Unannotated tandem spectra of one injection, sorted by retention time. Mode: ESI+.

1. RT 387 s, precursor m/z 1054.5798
261.1213 4
341.1393 3
358.1693 100
359.1732 16
471.2587 9
657.2267 3
861.5096 3
1052.9642 3
1054.5813 12

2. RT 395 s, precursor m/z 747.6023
184.0727 100
185.0764 7
361.2712 3
605.5481 35
606.5526 14

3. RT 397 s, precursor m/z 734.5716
184.0727 100
185.0789 4
308.2998 4
339.2892 11
340.2926 7
590.5645 4
591.5638 6
592.5695 11
734.5754 4

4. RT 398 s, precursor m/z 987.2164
261.1237 6
262.9644 6
313.2730 11
339.2892 6
358.1703 100
359.1755 14
366.1429 6
454.2921 19
471.2610 6
522.2819 9
530.3208 11
605.5532 9
666.6307 15
733.1766 7
773.3985 6
807.5032 7
907.0118 6
925.9890 7

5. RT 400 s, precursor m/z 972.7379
264.2664 59
265.2754 9
282.2735 11
339.2874 8
366.1521 6
496.3513 8
518.3220 8
612.6038 16
613.6065 12
628.6038 20
629.6011 10
630.6154 100
631.6210 55
632.6191 9
953.5317 7
954.7158 18
955.7532 16
956.7324 8

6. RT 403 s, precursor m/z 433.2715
96.0555 10
98.9814 9
99.0482 9
116.0193 18
133.0654 100
134.0650 14
177.0093 9
192.9531 10
219.1700 10
226.2461 10
228.9760 11
230.0300 10
279.0313 9
284.2480 47
284.9428 9
285.2508 27
319.1889 9
387.2683 12

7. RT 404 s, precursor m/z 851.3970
129.1025 7
184.0722 100
185.0761 9
186.0711 6
339.2872 4
367.7054 4
427.3326 4
433.2818 4
433.7581 4
437.1918 75
438.2020 6
439.2070 5
491.2839 4
613.6194 5
697.8929 3
743.0354 4
801.9430 4
807.9973 11

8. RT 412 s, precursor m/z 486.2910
95.0852 11
98.9833 11
155.0097 13
158.0932 3
173.0209 7
185.0445 3
239.2359 7
247.0597 5
257.2473 7
313.2730 100
314.2762 15

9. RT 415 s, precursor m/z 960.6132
339.2881 41
340.2919 8
419.2555 5
462.2966 21
463.3001 5
480.3065 100
481.3091 32
482.3128 5
482.3593 14

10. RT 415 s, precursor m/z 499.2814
104.1055 11
135.1101 4
146.0008 3
184.0735 21
339.2878 14
361.2701 8
441.2358 15
457.2014 7
459.2474 100
460.2528 9
475.2150 29
476.2207 7
478.3236 4
482.3569 7
494.2331 4
496.3299 7
497.3422 7

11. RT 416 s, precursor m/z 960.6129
104.1070 8
184.0720 7
339.2892 26
340.2926 7
419.2549 4
462.2959 17
463.3008 5
480.3063 77
481.3104 18
482.3597 86
483.3619 22
484.3647 3
504.3428 4
522.3529 100
523.3575 26
524.3530 5
544.3343 3

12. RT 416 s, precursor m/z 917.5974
104.1075 7
216.0641 3
308.2969 4
339.2874 50
340.2910 9
419.2553 5
420.2852 4
438.2964 57
439.3002 11
462.2950 27
463.3007 3
480.3063 100
481.3102 28
482.3159 4
482.3588 69
483.3615 17
544.3331 4

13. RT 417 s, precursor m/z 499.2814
104.1064 64
120.9677 8
184.0725 62
210.9675 8
266.2835 21
267.2771 10
283.1679 8
284.2892 9
339.2842 15
451.2086 9
459.2491 100
475.2075 9
477.7884 16
478.2773 12
478.7846 11
482.3587 13
496.3408 13
497.3317 16

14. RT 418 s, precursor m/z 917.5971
104.1060 4
184.0746 6
339.2884 21
438.2956 19
439.3073 3
462.2981 10
463.2994 4
480.3434 100
481.3470 29
482.3593 37
483.3634 8
522.3489 8
544.3350 18
545.3430 5

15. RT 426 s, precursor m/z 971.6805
104.1061 4
264.2667 6
464.3129 6
506.3186 4
508.3742 100
509.3781 29
510.3830 5
630.6148 12
631.6259 5
954.7218 5

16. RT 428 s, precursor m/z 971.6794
104.1061 12
264.2638 22
265.2657 7
464.3084 8
506.3605 73
507.3636 16
508.3711 100
509.3788 32
510.3557 36
530.3527 8
600.6024 8
612.6022 15
628.6011 12
630.6162 83
631.6203 33
632.6220 9
954.7182 23
955.7285 15

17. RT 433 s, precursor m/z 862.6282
264.2682 10
341.3137 7
464.3148 24
520.5071 100
521.5092 36
522.5084 9
538.5222 33
540.5403 7
599.4998 10
600.5101 10
601.5153 21
602.5201 20
603.5343 96
604.5394 43
605.5486 58
606.5529 7
844.6143 25
845.6251 13

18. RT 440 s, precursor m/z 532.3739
104.1082 67
123.1155 6
125.0014 62
126.0024 7
143.0171 6
166.0607 6
180.0384 6
181.0269 38
181.0549 6
182.0333 12
184.0729 100
185.0780 8
240.0991 37
264.2626 10
339.0579 7
349.3121 6
391.3208 9
532.3786 63

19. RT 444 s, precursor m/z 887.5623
83.0827 9
184.0740 33
203.1733 12
264.2680 18
283.0171 28
339.2922 18
341.3075 22
342.2967 11
548.5461 16
625.5170 49
626.5173 21
627.5303 100
628.5380 38
629.5463 76
630.5534 47
631.5565 13
872.6451 10
885.5302 17

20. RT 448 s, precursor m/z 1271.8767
184.0729 32
482.3240 68
483.3265 26
524.3669 100
525.3715 37
546.3498 28
605.5380 12
606.5601 10
720.5927 8
744.5853 11
745.5895 12
746.6042 23
747.6002 7
786.5947 15
791.5649 6
1267.9454 18
1268.9514 12
1269.9523 36

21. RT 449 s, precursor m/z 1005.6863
104.1050 11
184.0742 19
197.1503 4
301.1288 7
341.3065 4
427.2140 5
524.3678 100
525.3694 12
526.3770 6
546.3524 18
547.3528 5
551.3015 5
628.6089 6
680.5944 5
725.5170 7
734.4518 5
742.5538 6
869.4806 5

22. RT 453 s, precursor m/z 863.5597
81.0706 9
95.0850 15
184.0713 46
237.1355 29
245.2227 9
264.2743 23
282.2759 12
337.2739 12
358.1783 11
425.2910 10
520.5075 9
601.5130 56
602.5193 17
603.5318 100
604.5426 41
605.5477 93
606.5450 18
725.3427 11

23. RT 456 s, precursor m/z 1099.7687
86.0987 8
123.0796 8
184.0757 13
366.1351 15
550.3873 100
551.3913 11
561.5221 8
572.3587 11
606.5333 10
612.5876 19
709.5013 11
740.5552 9
742.5507 8
742.5970 12
766.5623 9
768.5952 9
782.5627 9
1099.7567 33

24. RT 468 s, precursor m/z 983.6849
147.1490 8
155.0093 9
161.1300 8
184.0713 12
199.1768 7
213.1696 8
247.1267 7
396.2574 11
492.2455 7
492.3419 100
493.3414 22
536.4152 8
605.5472 15
624.8394 8
728.6952 8
766.5958 8
926.0220 10
932.4702 7

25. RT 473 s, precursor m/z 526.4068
81.0705 6
102.0850 8
115.0426 8
123.1196 9
125.0045 7
148.0381 7
184.0728 28
211.0868 7
251.1232 6
255.2285 41
256.2343 11
273.2707 7
312.2899 100
313.2950 12
340.3189 7
341.3048 12
342.3239 6
524.4163 9

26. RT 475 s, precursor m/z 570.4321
107.0472 4
123.0835 4
149.0491 4
163.1109 8
181.0973 67
203.0231 4
219.1747 23
228.0359 4
237.1582 100
238.1618 21
239.1654 6
252.2715 4
293.2181 10
329.1468 44
330.1504 12
385.2138 31
441.2777 25
442.2828 9

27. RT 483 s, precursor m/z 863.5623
184.0718 49
263.2290 12
264.2660 19
337.2665 11
341.3040 9
387.2880 6
520.4910 6
521.5133 7
578.6811 6
601.5211 15
602.5172 15
603.5281 100
604.5374 55
605.5430 59
606.5529 11
746.6047 9
747.5944 7
844.6258 7

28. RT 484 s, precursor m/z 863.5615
149.1304 5
184.0737 36
185.0805 6
264.2670 7
341.2970 5
502.4933 7
520.5063 12
522.5178 4
540.5312 4
601.5104 19
601.6558 4
602.5236 8
603.5326 100
604.5326 46
605.5482 42
606.5516 7
696.8917 4
861.1359 5

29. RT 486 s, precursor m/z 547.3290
111.0813 4
167.1167 3
213.0808 4
263.0470 7
301.2151 3
319.1098 45
320.1150 7
355.2625 4
375.1696 100
376.1711 34
393.1809 5
431.2325 42
432.2718 3
450.7266 4
487.2998 9

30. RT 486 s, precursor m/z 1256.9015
184.0745 36
367.3193 6
744.5811 7
745.5768 5
760.5853 5
766.5692 30
767.5605 15
768.5848 39
769.5872 12
770.6027 100
771.6081 38
772.5630 6
772.6210 46
773.6194 26
774.6490 16
775.6356 8
786.5984 7
846.6474 5

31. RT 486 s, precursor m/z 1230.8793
184.0726 30
339.2851 3
363.2781 3
366.1335 5
520.4922 4
528.1912 4
601.5300 4
605.5533 4
720.5956 5
742.5654 9
743.5727 9
744.5877 100
745.5889 45
746.6039 46
747.6087 16
748.5995 4
771.5906 4
793.5856 3

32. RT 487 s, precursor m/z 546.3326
263.0465 10
319.1085 37
320.1094 7
375.1696 100
376.1776 16
431.2343 19
432.2345 11
487.2933 10
509.2751 4

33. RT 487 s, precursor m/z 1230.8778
184.0718 28
204.0897 4
366.1415 5
605.5457 3
742.5735 16
743.5633 6
744.5866 100
745.5905 46
746.6002 63
747.6157 12
748.6142 6
760.5852 5

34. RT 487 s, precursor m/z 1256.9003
184.0734 21
337.2743 4
722.5929 5
744.5896 9
746.6139 5
756.5156 4
766.5652 20
767.5700 9
768.5918 26
769.5485 5
769.5905 15
770.5314 4
770.6045 100
771.6079 53
772.6085 30
773.6160 16
774.6298 14
792.5854 5

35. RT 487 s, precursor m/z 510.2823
121.0658 6
169.1286 6
184.0692 8
185.0709 5
186.0776 5
209.0767 6
215.1027 5
219.1743 5
233.1095 7
235.1668 6
239.1004 5
335.3459 7
338.2509 7
432.3517 5
453.2180 21
454.2075 12
502.3716 5
510.2798 100

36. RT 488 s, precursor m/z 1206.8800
184.0735 31
337.2704 4
361.2723 4
420.2108 4
540.4224 4
605.5492 4
718.5792 18
719.5706 14
720.5894 100
721.5935 39
722.5844 12
725.5505 4
744.5881 10
760.6038 4
770.5977 10
772.6268 4
786.5981 5
793.5917 4

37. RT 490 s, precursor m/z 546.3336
263.0506 8
319.1109 37
320.1148 8
372.3679 7
375.1711 100
376.1761 22
390.3775 7
391.3794 4
393.1800 3
431.2358 17
432.2361 9
487.2996 12
544.3723 4

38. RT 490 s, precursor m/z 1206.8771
184.0728 46
540.4169 6
585.5199 8
605.5518 7
657.2362 7
718.5769 28
719.5751 18
720.5923 100
720.7072 6
721.5894 54
722.5840 16
724.5192 8
746.6036 10
768.5633 7
768.6097 6
770.6110 11
822.6383 6
1081.4807 6

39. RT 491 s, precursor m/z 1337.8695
138.0544 7
168.0635 9
184.0700 5
186.0777 3
204.0841 10
366.1402 100
367.1466 13
368.1420 3
528.1944 5
589.4266 4
612.6040 3
630.6187 8
648.6335 4
690.2562 4
746.6168 3
850.6564 10
852.6779 7
854.7130 4

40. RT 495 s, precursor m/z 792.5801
184.0730 92
185.0761 5
265.2518 4
267.2635 4
339.2865 5
341.3004 7
352.2834 6
603.5336 4
605.5485 100
606.5519 53
607.5567 14
733.5119 8
735.5240 3
792.5898 7

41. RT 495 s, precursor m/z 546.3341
119.0859 9
147.1136 6
179.1788 6
184.0733 21
188.0894 5
213.1149 5
263.0443 22
264.2616 5
305.1330 7
319.1106 17
320.1101 18
337.1215 6
372.3517 6
375.1674 100
376.1712 16
431.2335 46
487.3100 23
536.7953 6

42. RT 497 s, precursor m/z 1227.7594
204.0854 16
364.2970 5
366.1390 100
367.1424 19
368.1506 8
520.5145 14
528.2056 8
690.2433 6
742.5753 6
743.5743 6
744.5926 28
745.5952 19
746.6068 10
766.5751 6
770.6004 7
782.5751 7
792.5873 9
796.6243 7

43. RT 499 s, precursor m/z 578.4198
104.1056 17
106.0470 5
109.1023 5
120.0805 4
124.1348 5
124.9993 8
135.0981 4
159.0201 4
173.0760 4
184.0730 100
185.0745 11
209.1397 5
347.2078 5
395.3488 13
396.3722 5
495.3955 4
560.3965 4
561.4069 6

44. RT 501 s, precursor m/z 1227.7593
168.0682 6
169.0667 6
184.0690 11
204.0835 9
366.1390 100
367.1429 14
368.1498 7
520.5009 9
521.5140 6
528.1934 10
682.5607 7
690.2420 4
742.5661 5
744.5938 6
745.5964 6
746.6086 10
796.6191 5
808.5805 4

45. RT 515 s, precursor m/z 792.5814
146.9807 6
184.0728 100
185.0762 4
352.2824 3
605.5480 65
606.5516 30
607.5542 7
733.5143 9
734.5181 4
735.5272 9
737.5443 3
792.5867 11

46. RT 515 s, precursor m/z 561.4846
86.0950 5
95.0838 4
104.1070 84
124.9986 23
181.0228 6
184.0724 100
240.0959 7

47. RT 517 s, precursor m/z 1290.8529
184.0729 28
185.0731 5
564.4342 3
758.5674 30
759.5726 16
760.5831 100
761.5852 40
762.5827 8
763.5818 3

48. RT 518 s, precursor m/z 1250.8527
184.0725 51
185.0741 7
718.5763 19
719.5815 10
720.5903 100
721.5917 54
722.6000 17
743.5847 7
746.5996 11
760.5892 21
761.5727 9
770.6093 8
774.6277 12
780.5493 7
782.5746 13
784.5835 7
794.6163 6
807.5435 6

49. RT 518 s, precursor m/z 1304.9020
184.0718 67
742.5714 9
744.5820 9
760.5895 21
761.5722 10
769.5895 12
770.5970 64
771.6069 40
772.6148 78
773.6179 32
773.8207 9
774.6342 100
775.6384 50
776.6524 10
776.7006 9
783.5637 11
786.6003 18
787.6074 16

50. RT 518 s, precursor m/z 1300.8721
184.0712 59
720.5848 12
745.5800 13
760.5746 30
761.5854 24
766.5605 15
768.5989 24
770.6060 100
771.6075 45
772.6228 72
773.6299 16
774.6346 22
780.5434 13
782.5719 18
783.5762 15
786.5924 11
794.5919 11
1298.7225 12

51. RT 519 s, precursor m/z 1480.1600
184.0732 20
720.5860 53
730.5747 20
731.5944 17
732.6063 23
734.5632 89
735.5712 27
746.6216 31
747.6061 17
748.6345 16
752.5551 15
760.5840 77
761.5928 21
774.6351 24
775.6414 31
782.5588 19
1478.1532 36
1480.1718 100

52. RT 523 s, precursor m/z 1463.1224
184.0754 13
720.5878 7
721.6046 4
728.5446 3
732.5472 3
734.5715 33
735.5738 12
736.5728 4
744.5787 5
747.6125 5
758.5631 27
759.5720 15
760.5879 100
760.7026 4
761.5875 53
762.5862 11
800.6631 3

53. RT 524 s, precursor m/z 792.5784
184.0725 100
185.0758 5
605.5487 59
606.5519 26
607.5526 6
792.5845 4

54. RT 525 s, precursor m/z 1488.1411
184.0741 15
561.5322 5
702.5360 6
734.5641 26
735.5714 11
736.5802 7
744.5840 9
746.6171 8
756.5508 5
758.5705 18
759.5801 16
760.5848 100
761.5864 66
762.5887 13
782.5545 6
784.5900 10
786.6027 18
787.5989 9

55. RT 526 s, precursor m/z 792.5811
184.0726 100
185.0770 5
265.2509 4
341.3021 4
605.5486 52
606.5524 25
607.5553 5
733.5098 3
792.5875 4

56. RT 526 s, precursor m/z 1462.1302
184.0730 8
718.5568 3
720.5974 3
731.5997 4
734.5691 39
735.5705 16
746.6052 4
758.5742 24
759.5725 9
760.5839 100
761.5833 33
762.5848 12
782.5645 5
806.5956 3

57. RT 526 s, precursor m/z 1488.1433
184.0752 11
702.5304 11
734.5713 37
735.5797 13
746.5953 9
758.5674 24
759.5654 22
760.5867 100
761.5836 79
762.5854 13
774.6391 7
780.5569 7
782.5651 11
784.5861 12
785.5898 7
786.5995 16
787.6137 17
788.6124 7

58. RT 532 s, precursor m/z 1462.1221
184.0744 15
339.2816 5
590.4539 6
706.5783 4
720.5947 10
732.5969 6
734.5732 55
734.6694 4
735.5682 21
742.3656 6
758.5601 32
759.5784 9
760.5056 6
760.5848 100
761.5809 46
762.5936 19
767.5769 6
797.6400 5

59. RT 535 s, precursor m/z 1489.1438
184.0710 19
700.5319 6
702.5328 7
734.5758 23
735.5787 15
745.6102 6
746.6214 6
757.5541 4
758.5757 12
759.5648 10
760.5824 100
761.5885 38
762.5892 11
763.5915 5
782.5753 7
784.5825 7
786.6005 18
787.6044 7

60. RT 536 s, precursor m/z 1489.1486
184.0742 8
702.5377 16
720.5892 8
734.5642 13
735.5641 9
736.5718 6
744.5906 12
745.5766 8
746.5977 7
756.5564 8
758.5706 16
759.5681 9
760.5826 100
761.5874 38
762.5876 22
782.5634 8
784.5714 9
786.6039 12

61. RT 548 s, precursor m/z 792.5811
146.9811 4
184.0729 100
185.0751 9
186.0771 3
265.2503 3
339.2883 3
605.5482 62
606.5526 30
607.5562 6
733.5070 4
735.5273 4
737.5433 3
792.5850 4

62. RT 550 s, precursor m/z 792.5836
146.9810 3
184.0730 100
185.0753 8
265.2528 3
605.5493 72
606.5511 29
607.5561 10
733.5150 4
735.5253 3
737.5457 4
792.5845 7

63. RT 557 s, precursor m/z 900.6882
122.0332 5
184.0714 100
185.0837 4
275.2673 4
297.1225 5
340.2894 3
349.2011 4
717.5543 4
717.6280 4
784.6269 6
786.5815 6
786.6299 3
832.5725 3
840.5954 4
841.6014 12
842.6026 7
898.6664 9
900.6892 14

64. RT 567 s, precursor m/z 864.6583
113.0947 7
158.1157 7
183.0916 6
184.0728 100
185.0799 8
245.2298 8
247.2460 5
264.2678 6
361.2779 8
395.1645 5
485.1564 7
520.5003 12
601.5102 14
603.5311 7
604.5394 15
605.5351 12
744.5814 6
862.6398 6

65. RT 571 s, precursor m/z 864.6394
121.1013 9
123.1133 6
125.0009 7
127.1123 7
150.0663 6
184.0717 100
185.0798 8
186.0766 12
208.0044 6
264.2689 30
390.2997 6
520.4903 8
601.5123 7
603.5299 16
604.5405 10
605.5366 16
862.6162 7
864.6422 18

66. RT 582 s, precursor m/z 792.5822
146.9810 4
184.0722 100
185.0763 11
186.0750 5
339.2855 3
341.3031 3
352.2836 3
605.5489 68
606.5509 29
607.5560 6
733.5159 4
735.5220 5
737.5416 5
788.6028 3
792.5803 7

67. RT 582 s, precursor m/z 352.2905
86.0955 4
125.0009 12
184.0721 100
185.0768 8
256.2624 9
264.2683 91
265.2714 13

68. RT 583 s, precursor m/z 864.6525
104.1071 7
123.1207 7
163.0204 5
184.0738 100
207.9993 12
278.9977 5
311.1316 6
311.2878 5
347.1382 5
387.2879 5
458.1472 5
528.1774 4
602.5137 5
603.5318 8
605.5526 6
678.5974 6
786.5878 4
864.6527 12

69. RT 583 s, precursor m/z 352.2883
82.0608 3
95.0863 3
125.0004 15
166.0601 3
184.0728 100
184.1336 3
185.0765 6
264.2680 88
265.2704 17

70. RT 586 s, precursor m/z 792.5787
146.9815 4
184.0727 100
185.0757 10
186.0768 4
339.2869 4
605.5482 58
606.5512 28
607.5546 6
733.5146 4
737.5405 5
788.6070 3
792.5838 4

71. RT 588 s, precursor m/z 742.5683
184.0729 100
601.5174 5
605.5485 21
740.5553 4
742.5710 5

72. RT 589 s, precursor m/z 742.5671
184.0728 100
601.5200 3
603.5327 4
605.5483 22
740.5535 5
742.5673 5

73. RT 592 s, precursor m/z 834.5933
146.9810 3
184.0723 100
185.0764 15
186.0758 5
236.2354 14
264.2648 19
265.2743 4
361.2764 11
474.4609 3
475.4600 4
492.4758 27
493.4797 11
776.5948 4
778.6142 3
816.5817 5
831.7038 7
832.5645 3
832.5981 4

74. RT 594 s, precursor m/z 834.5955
184.0728 100
185.0762 10
236.2370 12
254.2445 7
264.2687 28
282.2787 5
361.2728 5
389.3040 4
474.4697 7
475.4681 6
492.4766 39
493.4784 13
816.5817 6
817.5837 6
830.6880 4
832.5859 7
832.6913 5
834.5925 4

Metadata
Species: Homo sapiens
MS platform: maXis
Study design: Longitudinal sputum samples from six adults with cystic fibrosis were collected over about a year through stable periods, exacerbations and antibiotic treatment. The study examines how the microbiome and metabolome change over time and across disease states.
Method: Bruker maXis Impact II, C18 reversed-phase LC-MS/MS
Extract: ethyl acetate and methanol
Material: sputum
Clinical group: cystic fibrosis
Project: Longitudinal CF Sputum Samples
MassIVE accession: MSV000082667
